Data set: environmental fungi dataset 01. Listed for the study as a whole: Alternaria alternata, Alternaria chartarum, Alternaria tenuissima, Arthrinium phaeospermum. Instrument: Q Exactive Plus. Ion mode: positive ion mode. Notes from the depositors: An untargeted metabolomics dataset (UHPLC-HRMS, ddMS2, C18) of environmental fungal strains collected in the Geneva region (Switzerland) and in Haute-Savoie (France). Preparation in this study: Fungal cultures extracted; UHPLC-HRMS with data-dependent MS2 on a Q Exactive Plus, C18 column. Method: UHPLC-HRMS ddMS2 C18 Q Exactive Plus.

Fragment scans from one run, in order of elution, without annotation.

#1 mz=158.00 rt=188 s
mz;Relative intensity
125.0028;1.00
97.0081;0.51
106.9924;0.29
78.9977;0.15
139.0183;0.04
102.0918;0.03
148.0185;0.03
158.0029;0.02

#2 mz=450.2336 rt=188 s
mz;Relative intensity
433.2073;1.00
155.0703;0.71
450.2333;0.42
83.0499;0.21
111.0445;0.18
173.0808;0.16
55.0551;0.12
389.1813;0.09
217.1070;0.09
113.0600;0.08
127.0753;0.07
101.0603;0.04

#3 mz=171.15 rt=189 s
mz;Relative intensity
171.1485;1.00
89.0716;0.63
72.0452;0.61
83.0863;0.19
55.0551;0.13
148.0185;0.08
69.0707;0.07
126.9556;0.06
144.9659;0.06
97.0080;0.06
153.1268;0.05
83.0494;0.04
88.9527;0.03
67.0240;0.03
130.0076;0.02
147.9635;0.02
57.0706;0.02
84.0530;0.02

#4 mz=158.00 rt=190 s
mz;Relative intensity
125.0029;1.00
97.0082;0.49
106.9925;0.28
78.9978;0.14
139.0183;0.04
102.0919;0.03
148.0185;0.03
158.0030;0.02

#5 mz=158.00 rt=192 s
mz;Relative intensity
125.0029;1.00
97.0082;0.50
106.9925;0.29
78.9978;0.14
139.0184;0.05
148.0185;0.03
158.0028;0.03
102.0918;0.02

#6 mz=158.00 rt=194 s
mz;Relative intensity
125.0028;1.00
97.0081;0.51
106.9924;0.29
78.9977;0.15
139.0183;0.04
148.0185;0.04
158.0029;0.03

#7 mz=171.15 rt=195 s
mz;Relative intensity
171.1492;1.00
89.0715;0.55
72.0451;0.52
83.0862;0.14
55.0551;0.11
148.0186;0.06
97.0082;0.06
144.9661;0.04
126.9555;0.04
69.0706;0.04
130.0080;0.03
53.9398;0.03
88.9529;0.01
128.9512;0.01
147.9636;0.01

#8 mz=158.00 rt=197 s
mz;Relative intensity
125.0028;1.00
97.0082;0.50
106.9924;0.28
78.9978;0.15
102.0919;0.08
139.0182;0.05
148.0185;0.03
158.0029;0.03
57.0708;0.02

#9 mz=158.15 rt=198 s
mz;Relative intensity
125.0028;1.00
97.0082;0.50
102.0919;0.29
106.9924;0.29
78.9977;0.14
57.0708;0.10
139.0182;0.04
148.0186;0.03

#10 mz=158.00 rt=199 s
mz;Relative intensity
125.0028;1.00
97.0082;0.48
102.0919;0.33
106.9925;0.28
78.9978;0.16
57.0708;0.12
139.0184;0.04
148.0188;0.04
158.0030;0.02

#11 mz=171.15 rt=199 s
mz;Relative intensity
171.1493;1.00
89.0716;0.63
72.0452;0.57
83.0862;0.17
55.0551;0.11
148.0185;0.07
97.0082;0.05
113.9642;0.05
147.0806;0.04
126.9555;0.04
69.0706;0.04
144.9661;0.04
131.9743;0.04
67.0933;0.03
53.9399;0.02
119.0858;0.02
97.1018;0.02
130.0084;0.02

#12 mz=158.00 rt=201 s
mz;Relative intensity
125.0028;1.00
97.0082;0.49
106.9924;0.26
78.9977;0.14
102.0918;0.12
139.0184;0.05
57.0708;0.04
158.0029;0.03
148.0187;0.03

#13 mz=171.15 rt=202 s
mz;Relative intensity
171.1493;1.00
72.0452;0.62
89.0716;0.60
83.0862;0.15
55.0552;0.09
148.0184;0.08
126.9557;0.05
97.0083;0.05
69.0706;0.04
144.9659;0.03
88.9529;0.03
147.9636;0.03
53.9400;0.02
130.0083;0.02
120.0239;0.01
67.0898;0.01

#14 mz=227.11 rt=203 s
mz;Relative intensity
204.0910;1.00
213.0963;0.65
56.9657;0.25
139.0518;0.15
186.0798;0.10
79.0550;0.09
107.0496;0.08
195.0857;0.07
211.0987;0.07
220.1040;0.06
130.0465;0.06
93.0706;0.05
199.0283;0.04
149.0963;0.03
131.0855;0.03
81.0705;0.03
121.1016;0.03
55.0550;0.02

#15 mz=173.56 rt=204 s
mz;Relative intensity
116.9723;1.00
139.9881;0.74
82.0421;0.40
81.0343;0.26
68.0265;0.25
110.0367;0.20
57.9357;0.18
138.1040;0.12
113.9642;0.11
150.0422;0.10
128.9511;0.09
146.9616;0.09
98.9617;0.08
55.9353;0.07
81.0706;0.07
79.0550;0.07
94.0784;0.06
131.9748;0.06

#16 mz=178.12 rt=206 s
mz;Relative intensity
178.1228;1.00
119.0495;0.38
91.0549;0.32
58.0660;0.20
88.0223;0.08
121.0657;0.03
59.0738;0.02
122.0607;0.01
79.0548;0.01

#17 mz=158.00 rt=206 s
mz;Relative intensity
125.0029;1.00
97.0082;0.52
106.9925;0.28
78.9978;0.16
102.0919;0.06
139.0182;0.04
57.0707;0.03
148.0188;0.03
158.0032;0.02
102.0226;0.02

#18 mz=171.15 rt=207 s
mz;Relative intensity
171.1494;1.00
72.0452;0.53
89.0716;0.52
83.0863;0.17
55.0552;0.11
148.0186;0.06
97.0080;0.05
69.0708;0.05
126.9558;0.04
144.9664;0.03
88.9530;0.03
130.0084;0.02
128.9507;0.02
111.9689;0.02
53.9400;0.02
103.9400;0.01
153.1275;0.01
120.0242;0.01

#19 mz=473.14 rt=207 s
mz;Relative intensity
473.1447;1.00
149.0237;0.83
193.0498;0.30
429.1188;0.27
385.0916;0.24
121.0290;0.10
359.0768;0.09
341.0659;0.08
175.0395;0.04
65.0394;0.04
133.0281;0.02

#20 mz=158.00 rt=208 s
mz;Relative intensity
125.0028;1.00
97.0082;0.50
106.9925;0.28
78.9977;0.16
102.0919;0.04
139.0182;0.04
148.0189;0.03
158.0031;0.03

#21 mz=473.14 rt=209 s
mz;Relative intensity
473.1449;1.00
149.0237;0.73
193.0496;0.30
429.1175;0.24
385.0916;0.23
359.0759;0.09
341.0660;0.07
121.0289;0.06
65.0395;0.04
175.0390;0.02
121.9067;0.02
81.9507;0.02
156.1534;0.02

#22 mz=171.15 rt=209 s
mz;Relative intensity
171.1494;1.00
89.0716;0.57
72.0452;0.56
83.0863;0.17
55.0552;0.11
148.0187;0.09
97.0081;0.06
69.0706;0.04
130.0082;0.04
88.9530;0.04
144.9660;0.03
126.9556;0.03
53.9399;0.02
67.0921;0.01
93.0705;0.01
128.9509;0.01
67.0956;0.01
129.9533;0.01

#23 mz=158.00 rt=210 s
mz;Relative intensity
125.0029;1.00
97.0082;0.48
106.9925;0.28
78.9978;0.15
139.0182;0.04
102.0919;0.04
148.0188;0.04
158.0030;0.03

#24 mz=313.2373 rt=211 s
mz;Relative intensity
295.2273;1.00
277.2165;0.45
313.2370;0.24
141.1277;0.22
67.0551;0.21
81.0707;0.15
189.1124;0.15
169.1229;0.12
71.0863;0.11
99.0809;0.11
55.0551;0.10
125.0964;0.09
135.1172;0.09
109.1017;0.09
93.0705;0.09
79.0549;0.08
97.1018;0.08
95.0863;0.08

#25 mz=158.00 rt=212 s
mz;Relative intensity
125.0029;1.00
97.0082;0.45
106.9925;0.28
78.9978;0.12
139.0186;0.04
102.0918;0.04
148.0188;0.03
158.0028;0.02

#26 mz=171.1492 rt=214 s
mz;Relative intensity
171.1495;1.00
89.0716;0.64
72.0452;0.64
83.0863;0.18
55.0552;0.12
69.0707;0.07
97.0083;0.06
148.0185;0.06
130.0080;0.04
126.9557;0.04
88.9531;0.03
135.1170;0.03
120.0239;0.03
153.1278;0.03
67.0918;0.02
53.9400;0.02
144.9660;0.02
78.9977;0.01

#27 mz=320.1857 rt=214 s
mz;Relative intensity
155.1068;1.00
120.0812;0.50
166.0865;0.47
95.0862;0.32
109.1017;0.15
137.0960;0.12
320.1866;0.11
67.0552;0.10
119.0858;0.09
93.0705;0.06
71.0863;0.06
85.0290;0.06
55.0551;0.05
302.1759;0.03
71.0500;0.03
91.0551;0.02
274.1810;0.02

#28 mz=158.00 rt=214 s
mz;Relative intensity
125.0029;1.00
97.0082;0.50
106.9925;0.27
78.9978;0.14
139.0184;0.04
148.0187;0.04
102.0918;0.03
158.0030;0.02

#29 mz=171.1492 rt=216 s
mz;Relative intensity
171.1494;1.00
89.0716;0.60
72.0452;0.56
83.0862;0.14
55.0551;0.11
148.0179;0.07
97.0083;0.07
69.0707;0.06
126.9555;0.04
144.9662;0.03
130.0078;0.03
67.0921;0.03
88.9528;0.01
94.0614;0.01
97.0654;0.01
121.9501;0.01
147.9635;0.01

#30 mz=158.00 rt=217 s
mz;Relative intensity
125.0028;1.00
97.0082;0.50
106.9924;0.28
78.9977;0.15
139.0182;0.05
102.0918;0.03
158.0029;0.03
148.0185;0.03
130.0081;0.02

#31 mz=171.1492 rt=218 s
mz;Relative intensity
171.1493;1.00
89.0716;0.64
72.0452;0.60
83.0862;0.15
55.0551;0.11
148.0186;0.08
97.0084;0.07
69.0706;0.04
126.9558;0.04
130.0082;0.04
120.0236;0.04
53.9398;0.03
144.9662;0.02
67.0900;0.02
121.9504;0.02
88.9531;0.02
95.0860;0.01
107.0860;0.01

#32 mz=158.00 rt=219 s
mz;Relative intensity
125.0029;1.00
97.0082;0.49
106.9925;0.29
78.9978;0.16
139.0184;0.04
148.0187;0.04
102.0919;0.03
158.0027;0.02

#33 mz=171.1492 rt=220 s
mz;Relative intensity
171.1494;1.00
72.0452;0.57
89.0716;0.55
83.0862;0.16
55.0552;0.11
148.0185;0.08
97.0080;0.05
130.0081;0.04
69.0706;0.04
126.9557;0.03
67.0901;0.03
88.9531;0.03
144.9661;0.03
94.0613;0.01
120.0241;0.01
111.0803;0.01
146.9613;0.01

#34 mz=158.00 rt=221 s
mz;Relative intensity
125.0029;1.00
97.0082;0.45
106.9925;0.28
78.9978;0.16
139.0184;0.04
148.0187;0.04
102.0919;0.03
158.0029;0.03

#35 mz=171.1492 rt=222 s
mz;Relative intensity
171.1493;1.00
89.0716;0.56
72.0452;0.55
83.0863;0.15
55.0551;0.10
148.0185;0.09
97.0082;0.06
144.9658;0.05
69.0706;0.04
120.0237;0.03
126.9558;0.03
130.0080;0.03
53.9398;0.01
88.9529;0.01

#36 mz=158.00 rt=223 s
mz;Relative intensity
125.0028;1.00
97.0082;0.47
106.9924;0.28
78.9977;0.15
139.0181;0.04
148.0189;0.03
102.0920;0.03
158.0028;0.03

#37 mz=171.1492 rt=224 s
mz;Relative intensity
171.1493;1.00
89.0716;0.64
72.0452;0.63
83.0862;0.18
55.0551;0.11
148.0186;0.09
97.0081;0.06
65.8885;0.04
144.9665;0.03
65.8923;0.03
130.0080;0.03
69.0706;0.03
53.9400;0.03
78.9977;0.02
126.9556;0.02
93.0579;0.01
88.9531;0.01

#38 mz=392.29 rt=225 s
mz;Relative intensity
149.0235;1.00
150.0268;0.49
71.0864;0.19
167.0339;0.17
57.0708;0.14
168.0381;0.07
72.0897;0.05
121.0288;0.04
67.0260;0.04
280.1637;0.02

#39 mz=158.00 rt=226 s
mz;Relative intensity
125.0029;1.00
97.0082;0.49
106.9925;0.28
78.9978;0.15
139.0183;0.04
148.0186;0.04
158.0030;0.03
102.0919;0.03

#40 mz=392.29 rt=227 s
mz;Relative intensity
149.0235;1.00
150.0269;0.50
71.0864;0.16
167.0341;0.15
57.0708;0.09
168.0371;0.07
121.0290;0.06
72.0896;0.05
280.1631;0.04
58.0742;0.04

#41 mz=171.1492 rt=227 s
mz;Relative intensity
171.1494;1.00
89.0716;0.63
72.0452;0.53
83.0862;0.15
55.0551;0.10
148.0186;0.08
97.0083;0.05
126.9555;0.04
69.0707;0.04
144.9660;0.04
88.9530;0.03
120.0238;0.03
130.0078;0.02
94.0613;0.01
53.9400;0.01

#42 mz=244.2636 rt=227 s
mz;Relative intensity
244.2638;1.00
62.0609;0.18
57.0708;0.13
71.0863;0.10
85.1020;0.06
67.0239;0.01
238.9842;0.01
137.9353;0.01

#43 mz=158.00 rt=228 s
mz;Relative intensity
125.0028;1.00
97.0082;0.49
106.9924;0.29
78.9978;0.15
139.0182;0.04
148.0186;0.04
102.0919;0.03
158.0029;0.02

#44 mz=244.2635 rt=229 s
mz;Relative intensity
244.2637;1.00
57.0708;0.14
62.0610;0.11
71.0863;0.06
85.1018;0.03
58.0658;0.01

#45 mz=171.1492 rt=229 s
mz;Relative intensity
171.1493;1.00
89.0716;0.65
72.0452;0.58
83.0862;0.18
55.0552;0.12
148.0188;0.08
69.0706;0.07
97.0080;0.05
130.0084;0.05
126.9556;0.03
107.0860;0.03
53.9398;0.03
135.1170;0.03
144.9663;0.03
88.9532;0.03
95.0861;0.03
97.0652;0.03
153.1274;0.03

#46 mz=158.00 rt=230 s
mz;Relative intensity
125.0028;1.00
97.0082;0.50
106.9924;0.29
78.9978;0.15
139.0183;0.05
148.0186;0.03
158.0030;0.03
102.0920;0.03

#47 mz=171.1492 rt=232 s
mz;Relative intensity
171.1494;1.00
89.0716;0.62
72.0452;0.61
83.0863;0.15
55.0552;0.11
97.0081;0.08
148.0188;0.07
69.0706;0.05
144.9662;0.04
67.0217;0.03
130.0080;0.03
120.0238;0.03
126.9553;0.02
153.1273;0.02
88.9529;0.02
92.0503;0.01

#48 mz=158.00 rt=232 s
mz;Relative intensity
125.0029;1.00
97.0082;0.52
106.9925;0.28
78.9978;0.15
139.0184;0.04
148.0186;0.04
158.0034;0.03
102.0919;0.03

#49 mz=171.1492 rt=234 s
mz;Relative intensity
171.1493;1.00
89.0716;0.57
72.0452;0.54
83.0862;0.16
55.0552;0.08
97.0082;0.08
148.0191;0.07
144.9663;0.04
69.0705;0.04
120.0239;0.03
126.9558;0.02
130.0079;0.01
67.0201;0.01
67.0235;0.01
88.9530;0.01

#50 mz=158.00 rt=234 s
mz;Relative intensity
125.0028;1.00
97.0082;0.51
106.9924;0.28
78.9978;0.16
139.0183;0.04
148.0187;0.04
102.0920;0.03
158.0032;0.03

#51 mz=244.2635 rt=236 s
mz;Relative intensity
244.2637;1.00
57.0708;0.11
62.0609;0.10
71.0864;0.05
85.1017;0.03
234.9153;0.01

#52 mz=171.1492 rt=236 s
mz;Relative intensity
171.1494;1.00
72.0452;0.58
89.0716;0.57
83.0863;0.16
55.0551;0.11
97.0083;0.07
148.0187;0.06
69.0704;0.04
130.0082;0.03
88.9532;0.03
126.9554;0.02
67.0242;0.02
53.9399;0.02
78.9977;0.01
144.9666;0.01
120.0241;0.01
94.0610;0.01

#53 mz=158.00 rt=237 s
mz;Relative intensity
125.0029;1.00
97.0082;0.52
106.9925;0.30
78.9978;0.15
139.0182;0.05
148.0186;0.03
102.0919;0.03
158.0028;0.03

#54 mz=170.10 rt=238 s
mz;Relative intensity
170.0966;1.00
128.9510;0.27
146.9615;0.21
93.0579;0.20
92.0501;0.15
55.9353;0.05
146.9803;0.04
88.9690;0.03
114.9719;0.02
70.9587;0.01
128.9712;0.01
160.9772;0.01
65.0394;0.01
153.0697;0.01
90.9483;0.01
105.9555;0.01
72.9380;0.01

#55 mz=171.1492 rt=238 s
mz;Relative intensity
171.1494;1.00
89.0716;0.59
72.0452;0.57
83.0863;0.15
55.0552;0.10
97.0082;0.07
69.0707;0.07
148.0182;0.06
94.0612;0.04
120.0239;0.03
144.9665;0.03
130.0081;0.02
67.0235;0.02
126.9559;0.02
93.0530;0.01
92.0502;0.01
147.9645;0.01
88.9530;0.01

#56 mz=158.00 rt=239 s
mz;Relative intensity
125.0029;1.00
97.0082;0.50
106.9924;0.28
78.9978;0.15
139.0184;0.05
148.0188;0.04
102.0918;0.03
158.0032;0.02

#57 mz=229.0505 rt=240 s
mz;Relative intensity
229.0508;1.00
70.0660;0.35
108.8433;0.04
78.1065;0.04
216.1313;0.04

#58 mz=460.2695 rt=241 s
mz;Relative intensity
119.0859;1.00
460.2701;0.44
415.2121;0.36
135.0807;0.23
107.0862;0.16
91.0549;0.06
69.0344;0.06
281.1397;0.02

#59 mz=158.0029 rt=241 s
mz;Relative intensity
125.0028;1.00
97.0082;0.51
106.9924;0.29
78.9977;0.15
139.0184;0.04
148.0187;0.03
158.0029;0.03
102.0921;0.03

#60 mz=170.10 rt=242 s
mz;Relative intensity
170.0966;1.00
93.0579;0.21
128.9510;0.21
146.9615;0.21
92.0501;0.14
55.9353;0.04
88.9691;0.03
146.9801;0.03
65.0394;0.01
123.9659;0.01
70.9586;0.01
153.0693;0.01

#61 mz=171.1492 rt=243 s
mz;Relative intensity
171.1493;1.00
89.0716;0.60
72.0452;0.53
83.0862;0.13
55.0552;0.10
148.0185;0.09
97.0084;0.05
126.9557;0.04
69.0707;0.03
144.9661;0.03
94.0612;0.03
88.9530;0.02
120.0240;0.01
130.0087;0.01

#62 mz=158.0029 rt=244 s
mz;Relative intensity
125.0028;1.00
97.0082;0.46
106.9925;0.29
78.9978;0.14
148.0188;0.04
139.0185;0.04
102.0919;0.03
158.0031;0.03

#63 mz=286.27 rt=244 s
mz;Relative intensity
268.2637;1.00
100.0762;0.15
86.0607;0.13
65.9607;0.12
57.0707;0.06
70.0660;0.05
58.0660;0.02

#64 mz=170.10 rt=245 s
mz;Relative intensity
170.0965;1.00
128.9510;0.24
146.9615;0.23
93.0579;0.23
92.0501;0.13
55.9353;0.05
88.9690;0.04
146.9805;0.03
114.9716;0.02
153.0700;0.01
70.9585;0.01
113.9635;0.01
65.0392;0.01
105.9555;0.01
128.9711;0.01
72.9379;0.01
130.9672;0.01

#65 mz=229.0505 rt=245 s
mz;Relative intensity
229.0506;1.00
70.0659;0.25
109.1015;0.10
177.0293;0.03
95.0864;0.02

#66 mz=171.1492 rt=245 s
mz;Relative intensity
171.1494;1.00
89.0716;0.64
72.0452;0.58
83.0862;0.14
55.0551;0.11
148.0182;0.06
97.0083;0.06
69.0706;0.04
130.0083;0.04
126.9557;0.04
93.0580;0.02
144.9662;0.01
120.0241;0.01

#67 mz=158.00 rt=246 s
mz;Relative intensity
125.0028;1.00
97.0082;0.49
106.9924;0.27
78.9978;0.13
139.0184;0.04
148.0186;0.04
102.0919;0.03
158.0025;0.02

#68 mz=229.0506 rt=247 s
mz;Relative intensity
229.0506;1.00
70.0659;0.43
109.1014;0.04
55.9402;0.03

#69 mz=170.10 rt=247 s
mz;Relative intensity
170.0965;1.00
128.9510;0.28
146.9614;0.24
93.0579;0.20
92.0501;0.15
55.9353;0.05
88.9690;0.04
146.9815;0.04
114.9718;0.02
128.9714;0.02
65.0393;0.01
130.9667;0.01
70.9585;0.01

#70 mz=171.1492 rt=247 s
mz;Relative intensity
171.1493;1.00
89.0716;0.59
72.0452;0.55
83.0863;0.17
55.0551;0.09
148.0187;0.08
97.0082;0.07
130.0081;0.03
69.0706;0.03
120.0239;0.03
144.9657;0.03
94.0613;0.03
88.9531;0.02
126.9555;0.02
93.0582;0.02
73.0289;0.01
128.9516;0.01

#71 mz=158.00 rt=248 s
mz;Relative intensity
125.0028;1.00
97.0082;0.47
106.9925;0.27
78.9978;0.16
139.0182;0.04
148.0187;0.03
102.0918;0.03
158.0030;0.02

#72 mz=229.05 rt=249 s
mz;Relative intensity
229.0507;1.00
70.0659;0.92
120.1043;0.03
95.0857;0.02
159.1517;0.02

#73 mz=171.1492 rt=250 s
mz;Relative intensity
171.1493;1.00
89.0716;0.58
72.0452;0.58
83.0863;0.15
55.0551;0.12
148.0184;0.07
97.0082;0.07
126.9557;0.04
69.0706;0.04
144.9666;0.02
120.0241;0.02
53.9399;0.01
130.0083;0.01
121.9504;0.01
88.9530;0.01

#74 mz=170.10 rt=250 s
mz;Relative intensity
170.0965;1.00
128.9510;0.26
146.9615;0.22
93.0579;0.21
92.0501;0.14
55.9354;0.07
88.9691;0.04
146.9804;0.03
128.9710;0.02
70.9586;0.01
65.0394;0.01
87.9451;0.01
130.9666;0.01
148.9770;0.01
111.9847;0.01
90.9482;0.01
123.9660;0.01
113.9636;0.01
